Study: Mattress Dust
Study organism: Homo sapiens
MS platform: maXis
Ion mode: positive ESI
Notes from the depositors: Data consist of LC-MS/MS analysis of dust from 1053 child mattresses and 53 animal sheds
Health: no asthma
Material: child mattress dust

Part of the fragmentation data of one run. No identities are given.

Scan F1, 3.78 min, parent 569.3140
# m/z (Th)	RelativeIntensity
569.3151	999

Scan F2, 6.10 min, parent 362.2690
# m/z (Th)	RelativeIntensity
126.0524	70
183.1760	136
240.2338	999
241.2346	115
262.2135	360
296.1957	94
307.2734	801
314.1999	66
337.2505	77
353.2507	100
355.2604	102

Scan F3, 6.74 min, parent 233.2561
# m/z (Th)	RelativeIntensity
142.1591	58
212.2383	46
213.2412	644
214.2433	117
230.2465	123
231.2516	999

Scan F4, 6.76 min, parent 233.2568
# m/z (Th)	RelativeIntensity
212.2349	44
213.2401	482
214.2438	71
230.2460	97
231.2514	999

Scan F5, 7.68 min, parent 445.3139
# m/z (Th)	RelativeIntensity
195.1243	124
365.1493	85
383.1566	91
401.1669	173
410.1715	57
419.1737	208
437.1854	100
445.3128	999

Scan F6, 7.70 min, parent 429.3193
# m/z (Th)	RelativeIntensity
267.2054	43
297.2183	276
298.2264	58
429.3185	999

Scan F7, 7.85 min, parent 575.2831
# m/z (Th)	RelativeIntensity
133.0843	37
177.1133	36
283.1758	44
455.3315	124
456.3396	40
496.3394	36
575.2828	999

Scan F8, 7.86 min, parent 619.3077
# m/z (Th)	RelativeIntensity
499.3624	58
617.2733	21
619.3082	999

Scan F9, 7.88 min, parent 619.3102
# m/z (Th)	RelativeIntensity
499.3577	59
500.3636	27
619.3106	999

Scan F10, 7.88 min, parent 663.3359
# m/z (Th)	RelativeIntensity
543.3796	70
544.3820	41
663.3358	999

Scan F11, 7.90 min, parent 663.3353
# m/z (Th)	RelativeIntensity
543.3855	58
663.3351	999

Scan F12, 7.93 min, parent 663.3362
# m/z (Th)	RelativeIntensity
543.3904	104
661.4348	49
663.3347	999

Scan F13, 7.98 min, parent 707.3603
# m/z (Th)	RelativeIntensity
587.4119	52
606.4319	43
607.4265	23
608.4263	22
707.3585	999

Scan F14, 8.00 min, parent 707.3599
# m/z (Th)	RelativeIntensity
587.4122	25
607.4362	27
608.4254	18
705.4354	18
707.3625	999

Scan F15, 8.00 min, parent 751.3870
# m/z (Th)	RelativeIntensity
631.4362	40
649.4536	60
650.4374	30
651.4462	29
652.4585	46
751.3864	999

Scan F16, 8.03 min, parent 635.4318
# m/z (Th)	RelativeIntensity
633.3373	52
635.4322	999

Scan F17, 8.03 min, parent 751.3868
# m/z (Th)	RelativeIntensity
650.4447	44
751.3853	999

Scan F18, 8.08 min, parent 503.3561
# m/z (Th)	RelativeIntensity
379.1658	47
380.1740	27
381.1768	17
397.1732	48
398.1756	33
399.1744	18
415.1850	74
416.1812	24
433.1896	128
434.1960	35
435.2014	20
451.1999	39
503.3559	999

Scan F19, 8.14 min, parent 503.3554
# m/z (Th)	RelativeIntensity
379.1603	67
397.1694	99
398.1787	43
415.1806	114
416.1851	40
417.1863	31
433.1939	384
434.1903	87
435.1874	30
451.2014	110
503.3553	999

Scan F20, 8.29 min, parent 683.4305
# m/z (Th)	RelativeIntensity
597.3417	40
683.4304	999

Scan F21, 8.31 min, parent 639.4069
# m/z (Th)	RelativeIntensity
553.2974	48
639.4071	999

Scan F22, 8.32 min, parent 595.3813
# m/z (Th)	RelativeIntensity
595.3822	999

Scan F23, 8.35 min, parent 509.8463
# m/z (Th)	RelativeIntensity
133.0863	148
144.0764	85
146.0908	41
166.0874	44
177.1109	67
199.0997	39
221.1344	39
289.1608	38
377.2185	47
381.1882	40
416.1797	37
421.2241	41
433.1895	54
507.3286	999
508.3324	454

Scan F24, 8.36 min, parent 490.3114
# m/z (Th)	RelativeIntensity
133.0839	53
144.0772	70
166.0924	19
177.1124	36
221.1415	34
233.0698	24
289.1633	25
333.1874	23
375.2002	30
377.2216	31
399.2685	28
419.2275	23
465.2913	23
481.2561	24
487.3007	29
487.3634	24
487.8016	26
490.3118	999

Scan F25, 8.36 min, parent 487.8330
# m/z (Th)	RelativeIntensity
133.0882	999
144.0743	964
166.0891	478
177.1130	563
289.1597	683
333.1870	931
375.1947	422
377.2084	627

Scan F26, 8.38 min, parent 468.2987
# m/z (Th)	RelativeIntensity
133.0897	22
144.0795	40
177.1117	62
221.1411	46
289.1614	26
333.1865	51
385.1809	46
465.2939	37
465.7815	34
468.2976	999

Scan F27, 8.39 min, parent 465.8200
# m/z (Th)	RelativeIntensity
133.0855	71
144.0808	33
171.0634	27
177.1122	72
188.0656	29
188.1036	27
199.0942	32
215.0891	27
233.0674	41
289.1592	31
333.1880	66
375.1934	30
377.1986	53
437.2375	37
463.3023	999
464.3064	541

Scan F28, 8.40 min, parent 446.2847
# m/z (Th)	RelativeIntensity
133.0863	25
277.0949	31
289.1622	41
317.2557	24
333.1874	36
437.2287	31
443.7797	65
444.2799	30
446.2846	999

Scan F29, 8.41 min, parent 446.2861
# m/z (Th)	RelativeIntensity
144.0771	40
177.1140	54
233.0773	33
333.1923	54
377.2072	83
437.2281	34
443.2776	89
443.7769	72
446.2843	999

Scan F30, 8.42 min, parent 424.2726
# m/z (Th)	RelativeIntensity
321.2137	80
385.1754	84
393.2057	78
399.7508	87
422.2672	131
424.2719	999

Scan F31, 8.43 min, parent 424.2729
# m/z (Th)	RelativeIntensity
233.0737	105
289.1603	85
324.3269	413
339.2254	82
383.1808	86
385.1747	122
421.2737	110
421.7675	183
422.2793	79
424.2727	999

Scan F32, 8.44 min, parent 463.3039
# m/z (Th)	RelativeIntensity
111.0394	35
156.0802	36
199.0971	35
337.1675	36
379.1640	41
397.1757	63
415.1856	74
416.1836	37
433.1970	62
463.3029	999

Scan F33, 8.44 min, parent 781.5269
# m/z (Th)	RelativeIntensity
424.2747	23
781.5273	999

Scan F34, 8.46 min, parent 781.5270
# m/z (Th)	RelativeIntensity
781.5275	999

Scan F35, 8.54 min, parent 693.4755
# m/z (Th)	RelativeIntensity
693.3500	28
693.4755	999

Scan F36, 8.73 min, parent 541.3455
# m/z (Th)	RelativeIntensity
133.0870	29
144.0755	22
166.0913	24
177.1148	33
289.1599	22
333.1907	35
340.3204	31
375.2026	25
377.2152	29
538.8438	36
539.3318	21
541.3455	999

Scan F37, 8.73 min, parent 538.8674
# m/z (Th)	RelativeIntensity
124.0776	405
133.0856	680
144.0762	538
166.0901	504
177.1147	999
188.1053	624
283.2616	362
289.1613	368
331.1759	368
333.1891	531
340.3189	614
377.2094	541
429.2804	408

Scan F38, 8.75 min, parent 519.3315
# m/z (Th)	RelativeIntensity
133.0852	38
144.0778	37
162.9910	40
166.0909	18
177.1113	30
181.0009	16
210.1162	17
289.1656	23
331.1892	16
333.1878	15
359.2060	22
377.2146	19
413.2858	17
439.1956	15
516.3227	28
516.8269	19
517.3690	414
519.3299	999

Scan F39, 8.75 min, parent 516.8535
# m/z (Th)	RelativeIntensity
133.0847	497
144.0758	845
166.0904	434
177.1119	999
221.1409	481
289.1620	357
331.1714	407
333.1873	823
375.1977	357
377.2098	638
419.2290	353
421.2327	303
481.2624	246
494.3016	328

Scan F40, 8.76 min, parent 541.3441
# m/z (Th)	RelativeIntensity
144.0772	80
166.0911	73
289.1586	73
333.1927	77
340.3200	58
421.2283	53
538.8310	67
541.3432	999
